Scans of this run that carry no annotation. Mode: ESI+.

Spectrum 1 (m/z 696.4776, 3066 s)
productMz = 528.259, abundance = 100
productMz = 584.322, abundance = 68
productMz = 527.253, abundance = 38
productMz = 592.360, abundance = 30
productMz = 536.302, abundance = 25
productMz = 640.383, abundance = 21
productMz = 583.318, abundance = 18
productMz = 648.423, abundance = 18
productMz = 480.240, abundance = 16
productMz = 184.074, abundance = 15
productMz = 537.307, abundance = 15
productMz = 481.243, abundance = 14
productMz = 460.268, abundance = 12
productMz = 496.268, abundance = 10
productMz = 419.230, abundance = 10
productMz = 510.247, abundance = 9
productMz = 363.171, abundance = 9
productMz = 311.296, abundance = 9

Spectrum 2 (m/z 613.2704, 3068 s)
productMz = 596.167, abundance = 100
productMz = 239.280, abundance = 25
productMz = 340.005, abundance = 18
productMz = 594.620, abundance = 10
productMz = 358.116, abundance = 9
productMz = 357.133, abundance = 7
productMz = 356.157, abundance = 7
productMz = 596.913, abundance = 3
productMz = 341.336, abundance = 3
productMz = 355.203, abundance = 2
productMz = 555.157, abundance = 2

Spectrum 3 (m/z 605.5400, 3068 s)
productMz = 266.257, abundance = 100
productMz = 265.264, abundance = 97
productMz = 322.282, abundance = 41
productMz = 321.305, abundance = 37
productMz = 530.599, abundance = 34
productMz = 267.250, abundance = 24
productMz = 248.247, abundance = 24
productMz = 323.312, abundance = 19
productMz = 531.690, abundance = 19
productMz = 247.197, abundance = 18
productMz = 587.656, abundance = 17
productMz = 549.448, abundance = 15
productMz = 135.150, abundance = 8
productMz = 304.279, abundance = 7
productMz = 151.169, abundance = 6
productMz = 163.098, abundance = 6
productMz = 136.064, abundance = 6
productMz = 137.057, abundance = 6

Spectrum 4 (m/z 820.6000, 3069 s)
productMz = 549.572, abundance = 100
productMz = 802.861, abundance = 80
productMz = 339.323, abundance = 44
productMz = 661.609, abundance = 36
productMz = 662.615, abundance = 32
productMz = 786.793, abundance = 23
productMz = 679.665, abundance = 20
productMz = 635.797, abundance = 19
productMz = 690.684, abundance = 16
productMz = 689.829, abundance = 15
productMz = 184.055, abundance = 15
productMz = 803.659, abundance = 14
productMz = 646.628, abundance = 12
productMz = 675.647, abundance = 9
productMz = 774.587, abundance = 8
productMz = 706.659, abundance = 8
productMz = 633.662, abundance = 8
productMz = 703.536, abundance = 7

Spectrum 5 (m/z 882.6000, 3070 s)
productMz = 577.620, abundance = 100
productMz = 864.776, abundance = 21
productMz = 622.790, abundance = 12
productMz = 864.160, abundance = 11
productMz = 865.583, abundance = 10
productMz = 623.602, abundance = 9
productMz = 824.849, abundance = 7
productMz = 734.916, abundance = 7
productMz = 625.526, abundance = 6
productMz = 558.665, abundance = 6
productMz = 866.203, abundance = 5
productMz = 583.557, abundance = 5
productMz = 852.454, abundance = 5
productMz = 630.462, abundance = 5
productMz = 556.632, abundance = 4
productMz = 847.748, abundance = 4
productMz = 846.712, abundance = 4
productMz = 699.542, abundance = 4

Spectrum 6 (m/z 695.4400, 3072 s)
productMz = 583.318, abundance = 100
productMz = 184.073, abundance = 72
productMz = 527.255, abundance = 61
productMz = 639.380, abundance = 53
productMz = 591.359, abundance = 25
productMz = 185.077, abundance = 23
productMz = 647.422, abundance = 19
productMz = 186.078, abundance = 16
productMz = 535.298, abundance = 14
productMz = 695.446, abundance = 11
productMz = 509.244, abundance = 8
productMz = 536.308, abundance = 6
productMz = 459.264, abundance = 6
productMz = 363.172, abundance = 6
productMz = 419.235, abundance = 6
productMz = 592.365, abundance = 6
productMz = 495.266, abundance = 6
productMz = 474.290, abundance = 5

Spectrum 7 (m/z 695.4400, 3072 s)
productMz = 639.463, abundance = 100
productMz = 647.501, abundance = 49
productMz = 583.378, abundance = 15
productMz = 677.516, abundance = 5
productMz = 184.012, abundance = 5
productMz = 621.398, abundance = 3
productMz = 640.322, abundance = 2
productMz = 565.391, abundance = 2
productMz = 591.410, abundance = 2
productMz = 185.026, abundance = 2

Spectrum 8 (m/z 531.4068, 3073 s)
productMz = 345.270, abundance = 100
productMz = 513.502, abundance = 56
productMz = 273.217, abundance = 42
productMz = 291.190, abundance = 32
productMz = 111.108, abundance = 7
productMz = 512.767, abundance = 6
productMz = 475.367, abundance = 6
productMz = 167.211, abundance = 3
productMz = 514.144, abundance = 3
productMz = 185.190, abundance = 3

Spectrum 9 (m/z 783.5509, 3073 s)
productMz = 765.663, abundance = 100
productMz = 365.365, abundance = 48
productMz = 709.620, abundance = 35
productMz = 339.299, abundance = 22
productMz = 724.694, abundance = 19
productMz = 691.624, abundance = 15
productMz = 629.727, abundance = 6
productMz = 597.612, abundance = 6
productMz = 600.603, abundance = 5
productMz = 611.682, abundance = 4
productMz = 291.289, abundance = 4
productMz = 723.731, abundance = 4
productMz = 555.701, abundance = 3
productMz = 766.636, abundance = 3
productMz = 537.738, abundance = 3
productMz = 184.082, abundance = 3
productMz = 273.309, abundance = 3
productMz = 583.572, abundance = 2

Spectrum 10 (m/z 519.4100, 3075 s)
productMz = 264.267, abundance = 100
productMz = 265.270, abundance = 86
productMz = 109.101, abundance = 76
productMz = 181.101, abundance = 49
productMz = 130.055, abundance = 48
productMz = 105.033, abundance = 46
productMz = 111.012, abundance = 44
productMz = 137.134, abundance = 42
productMz = 492.376, abundance = 42
productMz = 91.054, abundance = 41
productMz = 356.129, abundance = 40
productMz = 386.424, abundance = 39
productMz = 481.488, abundance = 38
productMz = 416.210, abundance = 37

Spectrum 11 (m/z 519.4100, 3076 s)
productMz = 501.546, abundance = 100
productMz = 483.567, abundance = 18
productMz = 264.300, abundance = 16
productMz = 502.532, abundance = 14
productMz = 281.249, abundance = 13
productMz = 252.244, abundance = 11
productMz = 487.548, abundance = 10
productMz = 235.210, abundance = 9
productMz = 473.740, abundance = 9
productMz = 460.449, abundance = 7
productMz = 500.536, abundance = 7
productMz = 416.475, abundance = 7
productMz = 503.342, abundance = 6
productMz = 435.457, abundance = 6
productMz = 234.164, abundance = 6
productMz = 461.504, abundance = 6
productMz = 407.473, abundance = 6
productMz = 441.285, abundance = 6

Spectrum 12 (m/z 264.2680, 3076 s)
productMz = 132.154, abundance = 100
productMz = 133.162, abundance = 75
productMz = 247.222, abundance = 25
productMz = 246.262, abundance = 13
productMz = 218.182, abundance = 10
productMz = 180.178, abundance = 10
productMz = 147.074, abundance = 7
productMz = 152.050, abundance = 5
productMz = 222.220, abundance = 4
productMz = 145.123, abundance = 4
productMz = 220.180, abundance = 4
productMz = 219.259, abundance = 3
productMz = 229.095, abundance = 3
productMz = 153.097, abundance = 3
productMz = 155.808, abundance = 2
productMz = 123.061, abundance = 2

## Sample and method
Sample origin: Homo sapiens
Instrument: LTQ Orbitrap Velos
Run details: time: 12 h; treatment: icMERS-CoV infection; extract: MPLEx chloroform/methanol, lipid phase; material: primary human airway epithelial cells; method: lipidomics, positive mode, LC-MS/MS, LTQ Orbitrap Velos
Title: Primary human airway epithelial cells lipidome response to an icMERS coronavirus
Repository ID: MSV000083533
